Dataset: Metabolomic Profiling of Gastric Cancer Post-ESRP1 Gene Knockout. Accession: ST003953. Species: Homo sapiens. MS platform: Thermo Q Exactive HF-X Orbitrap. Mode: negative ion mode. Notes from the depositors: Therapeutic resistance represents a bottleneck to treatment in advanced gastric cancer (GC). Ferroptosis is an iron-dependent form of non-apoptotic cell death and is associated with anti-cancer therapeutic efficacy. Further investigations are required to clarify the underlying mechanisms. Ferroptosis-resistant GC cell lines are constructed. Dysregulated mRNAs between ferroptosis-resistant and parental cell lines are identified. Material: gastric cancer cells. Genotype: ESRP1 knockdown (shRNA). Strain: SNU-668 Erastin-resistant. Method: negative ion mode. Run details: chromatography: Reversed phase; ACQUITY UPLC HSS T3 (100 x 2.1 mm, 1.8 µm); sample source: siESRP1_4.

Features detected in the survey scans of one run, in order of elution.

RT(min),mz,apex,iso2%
5.55,116.927,2.3e6,-
5.55,234.935,6.9e5,-
5.55,168.948,5.7e5,-
5.55,121.955,4.1e5,-
5.55,182.885,3.1e5,-
5.56,253.922,5.6e5,-
5.57,376.910,8.5e5,-
5.57,211.946,3.2e6,-
5.57,120.954,2.3e6,-
5.57,298.907,7.6e5,-
5.57,176.836,3.4e5,-
5.57,170.846,3.2e5,-
5.58,245.870,1.9e6,-
5.58,174.839,5.8e5,-
5.58,149.952,4.8e5,-
5.59,210.949,2.9e6,-
5.59,228.900,4.5e5,-
5.60,113.923,6.0e5,-
5.60,167.836,4.5e5,-
5.60,182.976,3.4e5,-
5.60,321.203,9.3e5,-
5.61,272.889,8.9e5,-
5.61,258.893,6.3e5,-
5.62,240.043,2.8e6,37
5.62,82.971,2.4e6,-
5.62,211.953,4.5e5,-
5.62,248.132,3.1e5,-
5.62,358.850,5.4e5,-
5.63,270.892,1.2e6,-
5.63,189.113,7.5e5,-
5.63,312.857,4.6e5,-
5.63,148.915,3.0e5,-
5.64,273.886,1.4e6,-
5.64,248.864,1.1e6,-
5.64,257.896,7.0e5,-
5.64,184.934,4.1e5,-
5.64,367.882,3.8e5,-
5.65,112.985,3.3e6,-
5.65,255.899,2.7e6,-
5.65,247.867,8.4e5,-
5.65,106.956,3.5e5,-
5.65,89.039,3.4e5,-
5.66,245.139,1.2e6,-
5.66,370.876,5.2e5,-
5.66,262.861,3.1e5,-
5.66,82.971,2.3e6,-
5.66,122.951,1.1e6,-
5.66,111.926,6.8e5,-
5.66,378.907,6.6e5,-
5.67,112.922,3.3e6,-
5.67,120.954,2.6e6,-
5.67,130.983,1.8e6,-
5.67,224.906,1.2e6,99
5.67,282.918,1.0e6,-
5.67,251.925,7.0e5,-
5.67,386.939,6.3e5,-
5.67,114.988,6.1e5,-
5.67,320.888,3.7e5,-
5.67,460.175,3.4e5,-
5.68,289.949,3.0e6,-
5.68,136.891,1.5e6,-
5.68,366.881,8.6e5,-
5.68,369.879,4.1e5,-
5.69,256.896,3.7e6,-
5.69,92.959,4.9e5,-
5.69,403.929,3.9e5,-
5.69,395.897,3.4e5,-
5.69,252.043,3.2e5,-
5.69,280.921,2.2e6,-
5.69,137.944,9.4e5,-
5.69,114.919,8.5e5,-
5.69,368.878,8.5e5,-
5.69,139.941,4.9e5,-
5.69,377.911,4.4e5,-
5.70,166.940,1.1e6,-
5.70,193.959,5.5e5,-
5.71,112.985,3.7e6,-
5.71,152.943,1.2e6,-
5.71,290.950,7.7e5,-
5.71,245.043,5.5e5,-
5.71,177.966,5.4e5,-
5.71,261.137,4.7e5,-
5.71,169.934,4.5e5,-
5.71,138.891,3.7e5,-
5.71,393.900,3.6e5,-
5.71,162.830,3.1e5,-
5.71,175.968,3.2e6,-
5.71,151.947,1.2e6,-
5.71,291.946,8.1e5,-
5.71,135.894,5.5e5,-
5.71,356.852,4.3e5,-
5.71,125.096,2.9e5,-
5.71,387.940,2.9e5,-
5.72,283.914,1.0e6,-
5.72,160.805,5.5e5,-
5.72,96.927,5.2e5,-
5.73,116.927,1.5e6,-
5.73,167.936,3.6e6,-
5.74,150.953,4.0e5,-
5.74,159.981,4.1e5,-
5.74,138.889,3.7e5,-
5.74,750.887,3.2e5,-
5.75,374.221,3.5e6,32
5.75,514.323,8.9e5,-
5.75,401.240,7.8e5,-
5.75,104.959,7.6e5,-
5.75,406.198,6.2e5,-
5.75,236.932,4.2e5,-
5.75,1005.993,4.0e5,-
5.75,176.969,4.0e5,-
5.75,173.030,3.0e5,-
5.75,315.175,2.2e6,-
5.75,487.305,2.0e6,32
5.75,162.830,3.4e5,-
5.75,710.791,3.3e5,-
5.76,880.877,2.3e6,-
5.76,699.804,7.3e5,-
5.76,891.863,5.9e5,-
5.76,243.123,3.6e5,-
5.76,140.947,3.0e5,-
5.77,89.008,3.5e5,-
5.78,590.261,6.2e5,-
5.78,89.039,3.3e5,-
5.78,639.226,3.0e5,-
5.78,610.253,2.0e6,-
5.78,621.242,7.3e5,-
5.78,640.225,3.2e5,-
5.79,145.086,2.1e6,-
5.79,164.795,3.5e5,-
5.79,82.971,3.0e6,-
5.79,292.799,3.8e5,-
5.79,168.937,3.5e5,-
5.80,190.928,4.8e5,-
5.80,231.123,2.9e5,-
5.81,816.829,4.4e5,-
5.81,765.826,4.1e5,-
5.81,348.821,3.3e5,-
5.81,566.272,2.9e5,-
5.82,161.842,2.5e6,-
5.82,160.880,1.2e6,-
5.82,160.834,6.8e5,-
5.82,542.246,5.8e5,-
5.82,302.828,5.5e5,-
5.82,164.874,3.9e5,-
5.82,216.937,2.2e6,-
5.82,408.206,7.0e5,-
5.82,310.860,4.3e5,-
5.82,169.086,4.1e5,-
5.82,164.797,3.7e5,-
5.82,310.797,3.3e5,-
5.82,299.096,3.0e5,-
5.83,102.956,3.2e6,-
5.83,627.299,9.0e5,-
5.83,238.835,7.9e5,-
5.83,343.223,7.4e5,-
5.83,397.114,6.8e5,-
5.84,166.832,3.2e6,-
5.84,232.843,2.6e6,-
5.84,329.190,1.6e6,-
5.84,526.165,1.2e6,-
5.85,271.889,3.7e6,-
5.85,139.921,3.5e6,-
5.85,255.069,1.6e6,-
5.85,121.943,1.1e6,-
5.85,180.899,7.6e5,-
5.85,144.912,5.7e5,-
5.85,228.806,5.7e5,-
5.85,304.825,4.3e5,-
5.85,217.937,3.6e5,-
5.85,218.934,1.3e6,-
5.85,152.972,1.2e6,-
5.85,139.006,8.9e5,-
5.85,300.831,4.7e5,-
5.85,138.951,3.6e5,-
5.86,234.840,3.7e6,66
5.86,261.860,2.0e6,48
5.86,263.105,1.9e6,-
5.86,273.134,1.3e6,-
5.86,390.195,7.1e5,-
5.86,265.102,6.0e5,-
5.86,286.881,5.3e5,-
5.86,159.102,5.1e5,-
5.86,264.867,4.2e5,-
5.86,294.796,3.6e5,-
5.86,255.124,3.4e5,-
5.87,206.908,2.3e6,78
5.87,201.113,1.4e6,-
5.87,225.812,3.6e5,-
5.87,313.111,3.4e5,-
5.87,136.909,3.3e5,-
5.87,353.142,3.0e5,-
5.88,296.910,1.3e6,67
5.88,226.809,1.1e6,-
5.88,154.969,1.0e6,-
5.88,134.883,9.8e5,-
5.88,222.814,8.3e5,-
5.88,163.112,7.3e5,-
5.88,249.834,5.3e5,-
5.88,125.096,4.4e5,-
5.88,243.956,3.6e5,-
5.88,222.882,3.6e5,-
5.88,274.887,3.3e5,-
5.89,306.939,3.2e6,30
5.89,186.924,2.8e6,-
5.89,259.862,1.5e6,-
5.89,288.879,5.4e5,-
5.89,163.001,5.3e5,-
5.89,235.924,4.2e5,-
5.89,254.838,4.1e5,-
5.89,284.767,3.8e5,-
5.89,319.926,3.6e5,-
5.89,385.223,3.2e5,-
5.89,411.238,3.1e5,-
5.89,265.854,3.0e5,-
5.89,224.812,1.4e6,-
5.89,349.198,6.1e5,-
5.89,228.160,5.7e5,-
5.89,162.847,5.3e5,-
5.89,213.113,4.6e5,-
5.89,210.902,4.3e5,-
5.89,227.810,3.6e5,-
5.89,225.113,3.2e5,-
5.90,111.019,1.8e6,-
5.90,256.835,6.9e5,-
5.90,233.927,6.5e5,-
5.90,251.831,6.0e5,-
5.90,227.128,5.8e5,-
5.90,198.876,4.8e5,-
5.90,160.851,4.4e5,-
5.90,253.828,4.2e5,-
5.90,357.061,3.3e5,-
5.90,283.155,3.1e5,-
5.90,144.066,3.0e5,-
5.91,156.911,3.1e6,-
5.91,171.102,6.9e5,-
5.91,196.879,4.6e5,-
5.91,258.832,4.4e5,-
5.91,186.931,4.3e5,-
5.91,282.770,3.9e5,-
5.91,304.765,3.9e5,-
5.91,181.973,3.9e5,-
5.91,197.817,3.7e5,-
5.91,244.809,3.2e5,-
5.92,158.908,2.0e6,-
5.92,197.857,7.1e5,-
5.92,209.094,6.9e5,-
5.92,194.956,6.7e5,-
5.92,161.902,5.0e5,-
5.92,246.806,4.7e5,-
5.92,195.758,4.6e5,-
5.92,355.206,4.4e5,-
5.92,367.212,4.3e5,-
5.92,367.158,3.9e5,-
5.92,165.894,3.4e5,-
5.92,248.080,3.0e5,-
5.93,269.085,1.7e6,-
5.93,327.127,3.1e5,-
5.93,155.914,3.1e5,-
5.93,707.178,1.4e6,26
5.93,369.228,1.0e6,-
5.93,667.190,7.1e5,-
5.93,215.128,6.8e5,-
5.93,266.864,4.5e5,-
5.93,76.133,3.5e5,-
5.93,120.927,3.2e5,-
5.93,78.958,2.9e5,-
5.94,242.176,3.6e6,-
5.94,185.927,2.5e6,-
5.94,209.891,1.9e6,-
5.94,90.987,8.0e5,-
5.94,165.128,5.0e5,-
5.94,305.082,4.1e5,-
5.94,163.956,3.8e5,-
5.95,183.138,6.3e5,-
5.95,371.244,5.5e5,-
5.95,278.153,4.0e5,-
5.95,75.008,3.6e5,-
5.96,415.263,4.6e5,-
5.96,127.112,4.4e5,-
5.96,395.243,3.5e5,-
5.97,121.028,3.4e6,-
5.97,108.901,3.3e6,-
5.97,329.233,3.1e6,-
5.97,177.091,3.0e6,-
5.97,325.033,2.7e6,46
5.97,369.042,2.6e6,-
5.97,289.069,2.3e6,-
5.97,342.023,1.9e6,-
5.97,385.917,1.7e6,-
5.97,393.020,1.2e6,-
5.97,318.998,1.0e6,-
5.97,295.014,9.1e5,-
5.97,382.992,8.6e5,-
5.97,209.958,8.0e5,-
5.97,456.003,7.9e5,-
5.97,134.036,6.7e5,-
5.97,384.989,6.7e5,-
5.97,335.062,6.6e5,-
5.97,344.020,6.6e5,-
5.97,207.066,6.2e5,-
5.97,147.081,6.2e5,-
5.97,483.022,6.2e5,-
5.97,428.984,5.4e5,-
5.97,267.087,5.4e5,-
5.97,458.001,5.3e5,-
5.97,352.052,4.8e5,-
5.97,144.045,4.8e5,-
5.97,418.956,4.7e5,-
5.97,188.035,4.6e5,-
5.97,77.039,4.1e5,-
5.97,410.924,3.8e5,-
5.97,117.018,3.0e5,-
5.97,210.006,2.0e6,-
5.97,283.101,1.9e6,-
5.97,325.148,9.8e5,-
5.97,173.118,7.9e5,-
5.97,327.163,6.7e5,-
5.97,430.982,5.9e5,-
5.97,229.144,5.9e5,-
5.97,306.059,5.8e5,-
5.97,126.880,5.7e5,-
5.97,164.963,4.6e5,-
5.97,365.209,4.6e5,-
5.97,212.954,3.8e5,-
5.97,173.081,3.1e5,-
5.98,170.870,9.2e5,-
5.98,431.170,6.4e5,-
5.98,379.928,4.5e5,-
5.98,248.803,3.6e5,-
5.98,182.920,3.6e5,-
5.98,314.793,3.0e5,-
5.99,546.007,7.1e5,-
5.99,341.142,4.9e5,-
5.99,393.228,3.6e5,-
5.99,306.762,3.3e5,-
5.99,1020.301,3.2e5,-
5.99,267.160,3.0e5,-
6.00,185.081,1.0e6,-
6.00,204.791,8.6e5,-
6.00,193.086,6.4e5,-
6.00,182.886,4.3e5,-
6.00,241.144,4.2e5,-
6.00,325.202,4.0e5,-
6.01,361.103,1.8e6,-
6.01,211.061,6.4e5,-
6.01,111.008,4.8e5,-
6.01,308.936,4.2e5,-
6.01,363.100,3.8e5,-
6.01,377.233,3.3e5,-
6.01,206.789,1.2e6,-
6.01,162.878,9.0e5,-
6.01,374.244,8.9e5,-
6.01,139.006,7.9e5,-
6.01,91.019,7.6e5,-
6.01,182.977,5.3e5,-
6.01,410.221,4.8e5,-
6.01,1019.299,4.4e5,-
6.01,212.943,3.7e5,-
6.01,420.250,3.3e5,-
6.01,120.927,3.0e5,-
6.01,211.006,2.9e5,-
6.02,339.163,3.7e6,-
6.02,172.867,8.7e5,-
6.02,162.876,8.3e5,-
6.02,244.137,6.5e5,-
6.02,213.950,6.5e5,-
6.02,165.128,5.4e5,-
6.02,209.118,4.3e5,-
6.02,353.233,4.3e5,-
6.03,297.116,2.0e6,-
6.03,341.179,1.8e6,-
6.03,355.158,1.1e6,-
6.04,576.034,8.6e5,-
6.04,160.878,8.0e5,-
6.04,162.830,4.8e5,-
6.04,351.217,4.5e5,-
6.04,327.217,4.0e5,-
6.04,340.683,3.9e5,-
6.04,459.202,3.9e5,-
6.05,162.801,8.7e5,-
6.05,352.189,5.5e5,-
6.05,283.110,4.2e5,-
6.05,199.859,3.5e5,-
6.05,288.769,3.5e5,-
6.05,402.689,3.1e5,-
6.05,236.105,4.7e5,-
6.05,357.174,3.8e5,-
6.06,209.939,1.2e6,-
6.06,293.176,1.0e6,-
6.06,160.805,9.9e5,-
6.06,159.878,8.4e5,-
6.06,141.867,8.3e5,-
6.06,92.911,3.6e5,-
6.06,297.817,3.6e5,-
6.07,369.173,1.5e6,-
6.07,221.851,4.8e5,-
6.07,227.201,4.3e5,-
6.07,223.848,4.1e5,-
6.07,217.865,3.8e5,-
6.07,209.933,3.7e5,-
